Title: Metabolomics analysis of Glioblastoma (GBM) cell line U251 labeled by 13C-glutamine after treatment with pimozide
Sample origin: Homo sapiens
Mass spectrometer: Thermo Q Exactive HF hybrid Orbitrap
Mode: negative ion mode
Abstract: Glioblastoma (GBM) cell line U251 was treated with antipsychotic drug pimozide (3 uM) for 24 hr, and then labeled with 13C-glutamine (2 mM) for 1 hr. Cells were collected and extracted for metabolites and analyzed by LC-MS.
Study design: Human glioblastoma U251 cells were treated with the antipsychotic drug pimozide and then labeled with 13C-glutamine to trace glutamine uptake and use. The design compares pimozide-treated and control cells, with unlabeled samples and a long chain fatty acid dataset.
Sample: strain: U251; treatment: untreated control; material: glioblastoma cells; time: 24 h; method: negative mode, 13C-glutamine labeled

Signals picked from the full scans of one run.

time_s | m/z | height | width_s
340 | 213.784 | 5.7e5 | 5
340 | 178.815 | 4.8e5 | 6
340 | 215.781 | 3.9e5 | 5
340 | 211.786 | 2.8e5 | 5
340 | 180.813 | 2.4e5 | 6
341 | 245.971 | 2.9e5 | 7
342 | 116.035 | 4.2e5 | 11
342 | 193.073 | 2.1e5 | 4
342 | 287.982 | 1.8e5 | 4
342 | 144.067 | 1.6e5 | 4
343 | 103.040 | 1.5e5 | 10
343 | 276.054 | 2.7e5 | 7
343 | 152.047 | 9.6e5 | 7
343 | 131.035 | 2.5e5 | 9
343 | 267.073 | 6.5e5 | 3
343 | 98.025 | 2.7e5 | 11
343 | 134.036 | 1.5e5 | 7
343 | 129.019 | 1.3e6 | 8
344 | 218.962 | 1.7e5 | 59
345 | 169.834 | 1.1e6 | 5
345 | 270.910 | 1.5e5 | 9
345 | 167.837 | 8.7e5 | 5
345 | 173.829 | 1.5e5 | 5
345 | 165.019 | 4.3e5 | 25
345 | 171.831 | 5.9e5 | 5
345 | 159.023 | 4.7e5 | 4
346 | 94.981 | 1.1e6 | 3
346 | 111.020 | 6.1e5 | 4
346 | 155.010 | 8.8e5 | 4
346 | 114.030 | 2.9e5 | 4
347 | 171.009 | 2.3e5 | 24
347 | 144.978 | 2.3e5 | 45
347 | 169.014 | 2.6e5 | 24
347 | 214.003 | 1.8e5 | 4
348 | 162.023 | 6.1e5 | 10
348 | 213.009 | 2.5e5 | 3
348 | 177.041 | 1.6e5 | 8
348 | 226.985 | 1.5e6 | 6
348 | 98.972 | 4.4e5 | 58
348 | 228.980 | 3.6e5 | 9
348 | 167.018 | 6.2e5 | 10
348 | 207.049 | 2.6e5 | 3
348 | 227.985 | 1.7e5 | 6
348 | 172.992 | 7.1e5 | 4
348 | 187.072 | 6.5e5 | 7
348 | 262.962 | 3.7e5 | 5
348 | 121.029 | 2.2e5 | 73
348 | 267.016 | 1.9e5 | 5
348 | 232.059 | 1.1e6 | 3
348 | 147.044 | 5.1e5 | 3
348 | 260.059 | 3.5e5 | 3
348 | 217.083 | 1.7e5 | 3
348 | 246.993 | 1.6e5 | 3
348 | 269.054 | 1.0e6 | 3
348 | 324.913 | 5.6e5 | 3
348 | 302.966 | 3.2e5 | 3
348 | 328.907 | 1.7e5 | 2
349 | 244.005 | 4.2e5 | 3
349 | 246.002 | 1.8e5 | 3
349 | 195.013 | 1.6e5 | 6
349 | 193.026 | 3.5e5 | 3
349 | 176.056 | 7.3e5 | 3
349 | 159.030 | 3.6e5 | 10
349 | 304.962 | 2.0e5 | 3
349 | 222.030 | 2.3e5 | 3
349 | 326.910 | 4.9e5 | 2
351 | 261.812 | 9.2e5 | 5
351 | 221.842 | 5.3e5 | 5
351 | 200.805 | 5.2e5 | 5
351 | 203.799 | 4.0e5 | 4
352 | 174.840 | 1.4e6 | 4
352 | 176.837 | 5.1e5 | 3
352 | 171.832 | 3.3e5 | 3
352 | 205.840 | 2.1e5 | 3
352 | 182.871 | 1.5e5 | 3
352 | 207.836 | 2.0e5 | 3
352 | 256.822 | 1.3e6 | 5
352 | 179.841 | 8.2e5 | 4
352 | 317.830 | 3.4e5 | 4
352 | 234.850 | 3.4e5 | 4
352 | 175.840 | 1.7e5 | 3
352 | 172.843 | 1.4e6 | 4
352 | 258.818 | 1.3e6 | 5
352 | 198.808 | 1.1e6 | 4
352 | 196.811 | 8.9e5 | 5
352 | 219.845 | 8.2e5 | 5
352 | 181.838 | 6.9e5 | 4
352 | 169.834 | 6.5e5 | 3
352 | 232.854 | 4.3e5 | 4
352 | 183.834 | 2.3e5 | 4
352 | 173.843 | 1.9e5 | 3
352 | 327.859 | 1.7e5 | 4
352 | 167.837 | 4.6e5 | 3
352 | 260.815 | 4.0e5 | 5
352 | 177.845 | 1.8e5 | 5
353 | 157.037 | 7.1e5 | 3
355 | 243.062 | 3.0e5 | 3
355 | 176.056 | 3.7e5 | 4
355 | 94.925 | 3.7e5 | 9
355 | 198.075 | 6.1e5 | 3
